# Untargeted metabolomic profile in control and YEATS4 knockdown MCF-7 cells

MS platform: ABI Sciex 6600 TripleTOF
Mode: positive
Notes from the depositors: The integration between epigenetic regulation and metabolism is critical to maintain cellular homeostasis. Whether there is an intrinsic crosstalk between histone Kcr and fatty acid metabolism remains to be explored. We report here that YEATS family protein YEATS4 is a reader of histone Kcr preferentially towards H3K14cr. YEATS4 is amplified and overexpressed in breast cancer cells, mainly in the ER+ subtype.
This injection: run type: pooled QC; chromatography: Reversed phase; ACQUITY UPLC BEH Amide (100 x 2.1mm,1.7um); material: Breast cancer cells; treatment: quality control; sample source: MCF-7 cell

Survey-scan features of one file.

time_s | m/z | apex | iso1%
452 | 120.106 | 2.7e3 | -
452 | 462.216 | 1.8e3 | -
452 | 329.017 | 1.5e3 | -
453 | 235.081 | 1.5e3 | -
453 | 619.017 | 7.5e3 | -
453 | 1178.157 | 6.7e3 | 42
453 | 1183.109 | 6.6e3 | -
453 | 274.982 | 4.9e3 | -
453 | 1008.116 | 4.3e3 | 45
453 | 292.995 | 4.1e3 | -
453 | 187.086 | 3.4e3 | -
453 | 716.993 | 3.0e3 | -
453 | 803.143 | 2.6e3 | -
453 | 744.080 | 2.2e3 | -
453 | 176.968 | 1.8e3 | -
453 | 1161.134 | 1.7e3 | -
453 | 714.118 | 1.6e3 | -
453 | 213.024 | 1.5e3 | -
453 | 304.113 | 1.5e3 | -
454 | 826.071 | 4.8e3 | -
454 | 947.217 | 4.6e3 | 39
454 | 1185.110 | 1.8e3 | -
454 | 922.143 | 1.7e3 | -
454 | 1030.096 | 1.6e3 | -
454 | 786.123 | 7.1e3 | 29
454 | 80.976 | 6.9e3 | -
455 | 338.091 | 7.6e3 | -
455 | 244.049 | 2.3e3 | -
455 | 266.072 | 2.1e3 | -
455 | 198.097 | 1.7e3 | -
455 | 237.205 | 1.6e3 | -
456 | 264.059 | 6.9e3 | -
456 | 587.247 | 5.0e3 | -
456 | 353.138 | 3.9e3 | -
456 | 1151.585 | 2.1e3 | -
456 | 633.107 | 2.1e3 | -
456 | 795.239 | 1.7e3 | -
456 | 518.277 | 1.7e3 | -
456 | 710.219 | 6.4e3 | 17
456 | 463.116 | 4.1e3 | -
456 | 71.075 | 3.3e3 | -
456 | 543.120 | 2.3e3 | -
456 | 518.156 | 2.1e3 | -
456 | 847.227 | 2.0e3 | -
456 | 641.097 | 2.0e3 | -
456 | 243.084 | 1.7e3 | -
457 | 364.080 | 5.7e3 | -
457 | 529.151 | 1.8e3 | -
458 | 279.105 | 4.7e3 | -
458 | 342.031 | 4.1e3 | -
458 | 170.099 | 3.6e3 | -
458 | 395.088 | 2.6e3 | -
458 | 610.209 | 2.1e3 | -
458 | 120.106 | 2.0e3 | -
458 | 537.194 | 1.9e3 | -
458 | 518.149 | 3.2e3 | -
458 | 962.434 | 2.9e3 | 65
458 | 547.154 | 2.7e3 | -
458 | 400.163 | 2.0e3 | -
458 | 430.063 | 2.0e3 | -
458 | 264.057 | 6.2e3 | -
458 | 417.992 | 1.8e3 | -
459 | 183.522 | 1.4e4 | -
459 | 531.157 | 9.1e3 | 32
459 | 588.100 | 2.3e3 | -
459 | 794.212 | 2.3e3 | -
459 | 451.160 | 1.7e3 | -
459 | 816.198 | 1.7e3 | -
460 | 550.229 | 1.5e4 | -
460 | 389.137 | 1.2e4 | -
460 | 611.127 | 8.2e3 | -
460 | 146.986 | 5.3e3 | -
460 | 325.054 | 3.1e3 | -
460 | 610.323 | 2.7e3 | -
460 | 572.213 | 2.4e3 | -
460 | 203.057 | 1.8e3 | -
460 | 684.227 | 1.8e3 | -
460 | 287.032 | 1.8e3 | -
460 | 645.348 | 5.0e3 | -
460 | 366.030 | 3.4e3 | -
460 | 237.206 | 3.0e3 | -
460 | 789.212 | 2.4e3 | -
460 | 1014.298 | 2.3e3 | -
460 | 390.146 | 1.8e3 | -
460 | 592.185 | 1.8e3 | -
460 | 281.001 | 1.7e3 | -
460 | 224.088 | 1.6e3 | -
461 | 104.110 | 1.1e4 | 13
461 | 320.008 | 5.5e3 | -
461 | 187.088 | 4.3e3 | -
461 | 136.068 | 3.4e3 | -
461 | 208.175 | 3.0e3 | -
461 | 606.142 | 2.6e3 | -
461 | 417.989 | 2.5e3 | -
461 | 784.993 | 1.8e3 | -
461 | 509.103 | 1.8e3 | -
461 | 915.658 | 1.8e3 | -
461 | 247.108 | 1.8e3 | -
461 | 62.964 | 1.8e3 | -
461 | 222.038 | 6.2e3 | -
461 | 326.026 | 2.6e3 | -
461 | 228.088 | 1.8e3 | -
461 | 152.062 | 1.8e3 | -
462 | 446.102 | 1.0e4 | -
462 | 261.046 | 6.1e3 | -
462 | 295.069 | 4.4e3 | -
462 | 294.594 | 1.7e3 | -
462 | 601.070 | 1.7e3 | -
463 | 607.192 | 1.1e4 | -
463 | 438.725 | 1.0e4 | -
463 | 629.182 | 3.5e3 | -
463 | 1075.055 | 6.2e3 | -
463 | 304.043 | 2.2e3 | -
463 | 877.454 | 2.1e3 | -
463 | 234.918 | 1.6e3 | -
464 | 536.186 | 2.3e3 | -
464 | 162.120 | 2.2e3 | -
464 | 301.166 | 1.6e3 | -
465 | 487.115 | 3.2e3 | -
465 | 708.288 | 3.1e3 | -
465 | 310.102 | 2.6e3 | -
465 | 349.085 | 2.2e3 | -
465 | 177.963 | 1.8e3 | -
465 | 654.217 | 1.1e4 | 37
465 | 282.051 | 7.0e3 | -
465 | 429.058 | 5.6e3 | -
465 | 406.165 | 5.3e3 | -
465 | 422.053 | 3.4e3 | -
465 | 266.076 | 2.5e3 | -
465 | 335.079 | 2.1e3 | -
465 | 656.206 | 1.7e3 | -
465 | 509.107 | 1.6e3 | -
465 | 462.165 | 1.5e3 | -
465 | 1016.004 | 1.5e3 | -
465 | 657.214 | 1.5e3 | -
466 | 327.609 | 1.3e4 | 26
466 | 110.074 | 5.4e3 | -
466 | 645.157 | 4.3e3 | -
466 | 716.395 | 1.7e3 | -
466 | 680.368 | 1.7e3 | 79
466 | 244.052 | 1.7e3 | -
466 | 324.071 | 1.7e3 | -
466 | 187.087 | 3.0e3 | -
466 | 1054.824 | 2.7e3 | -
466 | 353.136 | 2.2e3 | -
466 | 370.165 | 1.6e3 | -
467 | 878.691 | 6.1e3 | -
467 | 136.936 | 5.9e3 | -
467 | 366.034 | 3.3e3 | -
467 | 1058.628 | 2.8e3 | -
467 | 1015.582 | 2.6e3 | -
467 | 1058.219 | 2.2e3 | -
468 | 1054.027 | 1.2e4 | -
468 | 1054.224 | 1.0e4 | -
468 | 915.211 | 6.7e3 | -
468 | 340.040 | 5.1e3 | -
468 | 1053.425 | 3.5e3 | -
468 | 849.086 | 3.4e3 | -
468 | 878.851 | 3.0e3 | -
468 | 582.189 | 2.7e3 | -
468 | 537.188 | 1.6e3 | -
468 | 183.523 | 1.0e4 | -
468 | 1054.422 | 7.0e3 | -
468 | 878.521 | 6.8e3 | -
468 | 264.056 | 6.6e3 | -
468 | 647.174 | 3.1e3 | -
468 | 927.194 | 2.9e3 | -
468 | 766.098 | 2.6e3 | -
468 | 712.123 | 2.4e3 | -
468 | 689.243 | 1.7e3 | -
468 | 946.110 | 1.5e3 | -
469 | 651.138 | 8.0e3 | 45
469 | 1053.626 | 7.4e3 | 56
469 | 372.559 | 6.8e3 | 34
469 | 878.353 | 6.1e3 | -
469 | 1054.435 | 5.8e3 | -
469 | 667.105 | 5.7e3 | -
469 | 275.576 | 4.5e3 | -
469 | 611.291 | 3.2e3 | -
469 | 834.208 | 1.9e3 | -
470 | 308.595 | 1.3e4 | -
470 | 326.069 | 6.8e3 | -
470 | 355.087 | 6.2e3 | -
470 | 550.147 | 4.6e3 | -
470 | 749.112 | 4.3e3 | 43
470 | 1057.697 | 4.1e3 | -
470 | 625.377 | 3.5e3 | -
470 | 269.579 | 3.2e3 | -
470 | 306.087 | 3.0e3 | -
470 | 242.571 | 2.6e3 | -
470 | 381.103 | 2.4e3 | -
470 | 595.171 | 2.1e3 | 59
470 | 674.101 | 2.1e3 | 58
470 | 250.103 | 1.5e3 | -
470 | 669.105 | 8.8e3 | -
470 | 671.103 | 5.6e3 | 33
470 | 538.145 | 4.4e3 | 46
470 | 818.241 | 4.1e3 | 54
470 | 543.991 | 3.5e3 | -
470 | 688.083 | 3.3e3 | -
